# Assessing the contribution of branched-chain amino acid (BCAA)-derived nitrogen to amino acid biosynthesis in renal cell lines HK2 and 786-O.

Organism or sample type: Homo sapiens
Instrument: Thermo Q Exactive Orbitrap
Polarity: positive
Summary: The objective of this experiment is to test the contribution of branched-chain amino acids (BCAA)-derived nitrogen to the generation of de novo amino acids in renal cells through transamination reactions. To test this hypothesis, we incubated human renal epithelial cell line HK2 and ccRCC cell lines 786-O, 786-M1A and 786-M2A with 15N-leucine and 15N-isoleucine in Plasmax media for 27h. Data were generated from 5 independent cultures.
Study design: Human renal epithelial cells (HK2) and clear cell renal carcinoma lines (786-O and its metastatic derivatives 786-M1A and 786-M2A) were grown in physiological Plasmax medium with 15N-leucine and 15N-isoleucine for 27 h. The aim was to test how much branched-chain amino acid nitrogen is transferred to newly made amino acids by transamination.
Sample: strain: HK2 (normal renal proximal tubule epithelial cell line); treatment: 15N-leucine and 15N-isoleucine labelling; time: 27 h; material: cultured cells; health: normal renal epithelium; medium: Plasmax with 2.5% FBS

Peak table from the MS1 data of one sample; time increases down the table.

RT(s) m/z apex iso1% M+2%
1066 494.766 3.5e5 - -
1066 96.927 3.5e5 - -
1066 428.820 2.7e5 - -
1066 226.910 2.3e5 - -
1066 144.935 2.2e5 - -
1066 122.945 2.1e5 - -
1066 144.946 2.0e5 - -
1066 144.879 2.0e5 - -
1066 680.765 2.0e5 - -
1066 512.803 2.0e5 - -
1066 481.858 1.6e5 - -
1066 498.827 1.6e5 - -
1066 560.827 1.5e5 - -
1066 534.784 1.4e5 - -
1066 230.907 1.3e5 - -
1066 702.749 1.2e5 - -
1068 284.875 5.9e5 - -
1068 98.984 5.5e5 - -
1068 228.006 4.6e5 - -
1068 388.802 4.5e5 - -
1068 216.867 4.0e5 - -
1068 366.820 3.8e5 - -
1068 240.885 3.3e5 - -
1068 428.795 3.1e5 - -
1068 574.802 2.8e5 - -
1068 450.803 2.7e5 - -
1068 284.836 2.6e5 - -
1068 344.838 2.3e5 - -
1068 472.784 1.8e5 - -
1068 324.829 1.5e5 - -
1068 202.885 1.3e5 - -
1068 199.093 8.9e4 - -
1069 218.895 7.4e5 - -
1069 202.891 5.4e5 - -
1069 284.866 5.1e5 - -
1069 244.883 3.8e5 - -
1069 390.829 2.4e5 - -
1069 258.887 1.4e5 - -
1069 260.856 1.4e5 - -
1069 340.832 1.2e5 - -
1069 138.919 1.1e5 - -
1069 177.976 1.1e5 - -
1069 556.766 9.4e4 - -
1069 406.804 9.2e4 - -
1069 222.916 8.7e4 - -
1070 178.873 2.5e5 - -
1070 300.840 1.6e5 - -
1070 286.873 1.0e5 - -
1070 255.062 8.6e4 - -
1071 140.971 3.1e5 - -
1071 178.902 2.9e5 - -
1071 234.868 1.7e5 - -
1071 257.135 1.2e5 - -
1071 298.812 9.3e4 - -
1073 180.903 1.9e5 - -
1074 98.984 6.9e5 - -
1074 219.929 1.4e5 - -
1074 245.978 1.2e5 - -
1074 139.049 8.5e4 - -
1075 364.962 4.6e5 - -
1075 252.048 4.3e5 - -
1075 147.983 1.5e5 - -
1076 243.980 6.6e5 - -
1076 366.959 4.6e5 10 48
1076 201.109 1.2e5 - -
1076 326.208 1.1e5 - -
1076 120.972 1.0e5 - -
1076 317.114 9.0e4 - -
1076 156.945 8.5e4 - -
1078 232.039 5.7e5 - -
1078 218.185 1.1e5 - -
1079 198.922 2.7e5 - -
1079 332.161 2.0e5 - -
1079 128.143 8.8e4 - -
1080 277.094 4.1e5 16 -
1080 288.006 1.2e5 - -
1082 251.053 3.7e5 - -
1082 182.948 1.1e5 - -
1087 96.957 3.7e5 - -
1087 272.032 1.7e5 - -
1088 112.112 2.1e5 - -
1088 388.225 1.4e5 - -
1092 98.984 8.5e5 - -
1098 318.899 9.1e5 - -
1098 296.917 7.7e5 - -
1098 114.066 5.2e5 - -
1098 184.073 4.8e5 - -
1098 252.927 4.4e5 - -
1098 208.938 4.4e5 - -
1098 212.032 3.2e5 - -
1098 380.873 3.0e5 - -
1098 380.899 2.8e5 - -
1098 128.948 2.8e5 - -
1098 212.935 2.5e5 - -
1098 118.086 2.3e5 - -
1098 464.881 2.1e5 - -
1098 186.911 2.1e5 - -
1098 424.863 2.1e5 - -
1098 486.863 1.9e5 - -
1098 526.881 1.8e5 - -
1098 446.844 1.6e5 - -
1098 104.107 1.5e5 - -
1098 226.904 1.5e5 - -
1098 548.863 1.5e5 - -
1098 486.837 1.2e5 - -
1098 122.006 1.2e5 - -
1098 570.845 1.1e5 - -
1098 156.076 1.1e5 - -
1098 128.949 1.1e5 - -
1098 179.010 1.0e5 - -
1098 358.891 1.0e5 - -
1098 632.845 9.7e4 - -
1098 112.050 9.6e4 - -
1098 204.122 8.8e4 - -
1098 552.808 8.7e4 - -
1099 137.983 5.5e5 - -
1099 166.974 1.0e5 - -
1104 123.964 8.7e4 - -
1111 710.217 1.3e5 - -
1112 98.984 8.4e5 - -
1119 132.076 2.6e5 - -
1119 618.819 1.1e5 - -
1119 162.112 1.0e5 - -
1119 710.502 9.6e4 - -
1121 158.165 3.1e5 - -
1121 160.180 2.4e5 - -
1122 98.984 8.3e5 - -
1125 546.791 8.8e4 - -
1128 209.068 9.4e4 - -
1129 710.644 1.4e5 - -
1130 414.848 1.1e5 - -
1131 98.984 8.7e5 - -
1133 125.037 1.4e5 - -
1133 710.787 1.1e5 - -
1133 173.080 9.3e4 - -
1139 710.074 1.5e5 - -
1139 706.222 1.0e5 - -
1143 618.694 9.2e4 - -
1146 212.084 1.9e5 - -
1148 98.984 8.5e5 - -
1156 212.064 9.9e4 - -
1156 710.788 9.9e4 - -
1156 706.935 9.8e4 - -
1158 147.162 2.6e5 - -
1159 98.984 8.8e5 - -
1159 132.076 2.1e5 - -
1159 710.217 1.7e5 - -
1159 173.080 1.0e5 - -
1159 618.819 9.3e4 - -
1163 157.028 2.7e5 - -
1168 271.142 1.2e5 - -
1168 710.502 1.1e5 - -
1172 98.984 8.8e5 - -
1177 618.944 9.2e4 - -
1184 132.076 4.4e5 - -
1186 212.080 8.5e4 - -
1188 164.066 7.5e5 - -
1188 129.138 6.2e5 - -
1188 327.026 9.2e4 - -
1189 124.041 1.2e5 - -
1190 711.071 1.1e5 - -
1191 98.984 8.8e5 - -
1193 212.080 8.8e4 - -
1195 215.093 1.3e5 - -
1199 88.075 8.8e5 - -
1199 212.126 1.6e5 - -
1199 710.502 1.5e5 - -
1202 98.984 8.9e5 - -
1202 152.128 1.5e5 - -
1203 710.217 9.1e4 - -
1203 114.055 8.9e4 - -
1205 122.081 2.0e5 - -
1205 327.026 9.9e4 - -
1207 141.050 2.4e5 - -
1209 98.984 8.5e5 - -
1209 212.084 2.1e5 - -
1211 147.168 4.4e5 - -
1211 165.067 9.6e4 - -
1218 132.076 6.6e5 - -
1218 137.070 3.8e5 - -
1218 100.039 1.2e5 - -
1220 202.068 1.4e5 - -
1223 140.997 2.8e5 - -
1223 256.058 1.2e5 - -
1223 212.080 8.6e4 - -
1228 212.127 1.1e5 - -
1229 98.984 8.3e5 - -
1230 132.076 3.6e5 - -
1230 372.064 2.7e5 - -
1230 166.064 1.2e5 - -
1230 124.096 9.3e4 - -
1230 217.179 9.0e4 - -
1232 143.039 9.4e5 - -
1233 275.103 1.4e5 - -
1233 236.896 1.3e5 - -
1236 132.076 4.2e5 - -
1236 162.112 1.5e5 - -
1237 162.075 9.7e4 - -
1240 332.278 3.2e5 - -
1241 181.028 1.1e5 - -
